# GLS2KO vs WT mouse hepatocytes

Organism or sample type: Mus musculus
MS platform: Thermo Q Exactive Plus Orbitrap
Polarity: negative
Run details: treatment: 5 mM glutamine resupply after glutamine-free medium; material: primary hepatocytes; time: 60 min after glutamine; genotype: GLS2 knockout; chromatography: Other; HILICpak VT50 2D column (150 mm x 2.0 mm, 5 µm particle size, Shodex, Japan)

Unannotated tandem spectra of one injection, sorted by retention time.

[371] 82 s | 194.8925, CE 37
| m/z | Abund [%] |
| :-: | :-: |
| 126.905 | 100 |

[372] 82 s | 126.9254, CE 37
| m/z | Abund [%] |
| :-: | :-: |
| 126.905 | 100 |
| 127.049 | 1 |
| 126.756 | 1 |

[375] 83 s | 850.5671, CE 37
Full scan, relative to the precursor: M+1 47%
| m/z | Abund [%] |
| :-: | :-: |
| 327.234 | 100 |
| 255.233 | 98 |
| 283.243 | 43 |
| 790.544 | 26 |
| 78.959 | 18 |
| 480.311 | 12 |
| 168.043 | 10 |
| 229.196 | 7 |
| 224.070 | 6 |
| 59.014 | 5 |
| 303.235 | 4 |

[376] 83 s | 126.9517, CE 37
| m/z | Abund [%] |
| :-: | :-: |
| 126.905 | 100 |
| 127.052 | 1 |

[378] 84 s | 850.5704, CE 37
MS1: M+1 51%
| m/z | Abund [%] |
| :-: | :-: |
| 255.233 | 100 |
| 327.234 | 89 |
| 328.237 | 70 |
| 256.237 | 50 |
| 78.959 | 44 |
| 283.244 | 35 |
| 791.545 | 32 |
| 284.247 | 27 |
| 168.043 | 14 |
| 224.069 | 12 |
| 59.014 | 9 |
| 229.196 | 9 |
| 481.314 | 9 |
| 480.312 | 8 |

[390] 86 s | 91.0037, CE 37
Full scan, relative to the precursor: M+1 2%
| m/z | Abund [%] |
| :-: | :-: |
| 72.806 | 100 |
| 63.489 | 49 |
| 50.003 | 45 |

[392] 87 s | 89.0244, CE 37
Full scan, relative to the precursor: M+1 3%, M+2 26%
| m/z | Abund [%] |
| :-: | :-: |
| 89.025 | 100 |
| 74.627 | 9 |
| 74.473 | 8 |
| 55.106 | 8 |
| 53.190 | 8 |
| 69.422 | 8 |
| 66.292 | 8 |
| 86.140 | 7 |

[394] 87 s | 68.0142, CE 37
| m/z | Abund [%] |
| :-: | :-: |
| 68.014 | 100 |
| 50.003 | 89 |
| 65.998 | 3 |

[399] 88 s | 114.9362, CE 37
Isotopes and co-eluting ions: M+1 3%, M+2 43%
| m/z | Abund [%] |
| :-: | :-: |
| 114.936 | 100 |
| 73.041 | 10 |
| 72.226 | 4 |
| 56.435 | 3 |
| 75.652 | 3 |
| 81.449 | 3 |
| 71.014 | 3 |
| 77.257 | 2 |
| 51.592 | 2 |
| 65.136 | 2 |

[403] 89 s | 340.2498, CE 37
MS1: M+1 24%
| m/z | Abund [%] |
| :-: | :-: |
| 72.294 | 100 |
| 73.750 | 75 |
| 105.243 | 74 |
| 201.946 | 70 |
| 130.927 | 69 |
| 75.113 | 65 |
| 104.346 | 64 |
| 84.767 | 63 |
| 52.709 | 61 |

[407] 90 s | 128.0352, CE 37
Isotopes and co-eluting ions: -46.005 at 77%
| m/z | Abund [%] |
| :-: | :-: |
| 128.035 | 100 |
| 57.811 | 15 |
| 63.507 | 14 |
| 61.830 | 13 |

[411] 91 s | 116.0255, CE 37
| m/z | Abund [%] |
| :-: | :-: |
| 116.026 | 100 |
| 89.014 | 85 |
| 72.546 | 13 |
| 61.414 | 8 |
| 50.522 | 8 |
| 86.263 | 8 |
| 57.607 | 7 |
| 76.189 | 7 |

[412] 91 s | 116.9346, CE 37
| m/z | Abund [%] |
| :-: | :-: |
| 116.935 | 100 |
| 73.030 | 64 |
| 90.010 | 38 |
| 99.926 | 10 |
| 64.896 | 6 |

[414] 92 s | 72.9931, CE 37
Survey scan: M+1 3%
| m/z | Abund [%] |
| :-: | :-: |
| 72.993 | 100 |
| 72.338 | 16 |

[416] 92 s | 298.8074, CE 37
| m/z | Abund [%] |
| :-: | :-: |
| 126.905 | 100 |
| 99.920 | 57 |
| 95.662 | 56 |
| 100.208 | 51 |
| 122.236 | 51 |
| 140.975 | 50 |

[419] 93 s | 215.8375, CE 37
| m/z | Abund [%] |
| :-: | :-: |
| 215.838 | 100 |
| 126.905 | 46 |
| 86.104 | 2 |
| 109.140 | 2 |

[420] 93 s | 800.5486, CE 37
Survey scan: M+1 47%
| m/z | Abund [%] |
| :-: | :-: |
| 279.233 | 100 |
| 253.218 | 52 |
| 277.216 | 16 |
| 455.963 | 9 |
| 85.922 | 9 |

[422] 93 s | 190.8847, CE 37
| m/z | Abund [%] |
| :-: | :-: |
| 190.885 | 100 |
| 174.891 | 33 |
| 146.898 | 4 |
| 52.968 | 4 |

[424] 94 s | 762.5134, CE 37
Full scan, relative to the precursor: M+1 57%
| m/z | Abund [%] |
| :-: | :-: |
| 255.233 | 100 |
| 327.233 | 100 |
| 328.239 | 79 |
| 78.959 | 73 |
| 256.237 | 53 |
| 284.247 | 27 |
| 283.242 | 24 |
| 126.905 | 18 |
| 660.304 | 15 |
| 59.014 | 13 |
| 189.779 | 12 |
| 236.280 | 12 |
| 317.192 | 11 |
| 176.828 | 11 |

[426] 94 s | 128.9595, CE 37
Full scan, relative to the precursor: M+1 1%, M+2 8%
| m/z | Abund [%] |
| :-: | :-: |
| 70.519 | 100 |
| 70.523 | 58 |
| 55.437 | 17 |
| 58.528 | 16 |
| 91.364 | 16 |
| 112.869 | 16 |
| 96.966 | 15 |
| 62.572 | 15 |

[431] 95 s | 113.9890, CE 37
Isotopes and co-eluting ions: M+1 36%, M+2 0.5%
| m/z | Abund [%] |
| :-: | :-: |
| 71.641 | 100 |
| 66.029 | 39 |

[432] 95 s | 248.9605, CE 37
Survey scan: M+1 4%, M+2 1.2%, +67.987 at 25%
| m/z | Abund [%] |
| :-: | :-: |
| 112.986 | 100 |

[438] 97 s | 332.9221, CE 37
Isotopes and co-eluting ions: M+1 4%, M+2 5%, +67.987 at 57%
| m/z | Abund [%] |
| :-: | :-: |
| 112.986 | 100 |
| 180.973 | 3 |

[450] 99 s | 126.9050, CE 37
| m/z | Abund [%] |
| :-: | :-: |
| 126.905 | 100 |

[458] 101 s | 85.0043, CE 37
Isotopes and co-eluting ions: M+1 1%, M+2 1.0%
| m/z | Abund [%] |
| :-: | :-: |
| 85.004 | 100 |
| 57.993 | 7 |
| 72.592 | 1 |
| 77.724 | 1 |
| 58.394 | 1 |

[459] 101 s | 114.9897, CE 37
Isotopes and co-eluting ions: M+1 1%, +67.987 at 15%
| m/z | Abund [%] |
| :-: | :-: |
| 73.041 | 100 |
| 84.991 | 48 |
| 52.062 | 45 |
| 78.102 | 43 |

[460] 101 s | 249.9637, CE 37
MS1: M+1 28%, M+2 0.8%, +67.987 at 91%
| m/z | Abund [%] |
| :-: | :-: |
| 112.986 | 100 |
| 113.989 | 99 |

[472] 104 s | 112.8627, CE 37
| m/z | Abund [%] |
| :-: | :-: |
| 84.991 | 100 |
| 111.338 | 28 |
| 53.261 | 25 |
| 76.366 | 22 |

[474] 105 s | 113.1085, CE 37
| m/z | Abund [%] |
| :-: | :-: |
| 84.991 | 100 |
| 93.260 | 27 |
| 54.370 | 26 |
| 100.336 | 25 |
| 72.783 | 22 |
| 65.662 | 22 |

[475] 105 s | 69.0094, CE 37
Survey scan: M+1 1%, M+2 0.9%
| m/z | Abund [%] |
| :-: | :-: |
| 69.009 | 100 |
